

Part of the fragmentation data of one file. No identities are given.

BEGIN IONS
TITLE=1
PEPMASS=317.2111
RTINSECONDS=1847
95.0593 13
177.1673 16
189.1309 16
207.0348 49
208.0374 12
223.0715 23
227.1881 13
253.1938 45
255.2250 16
281.0603 60
282.0548 19
283.0576 14
299.1953 50
317.2092 100
END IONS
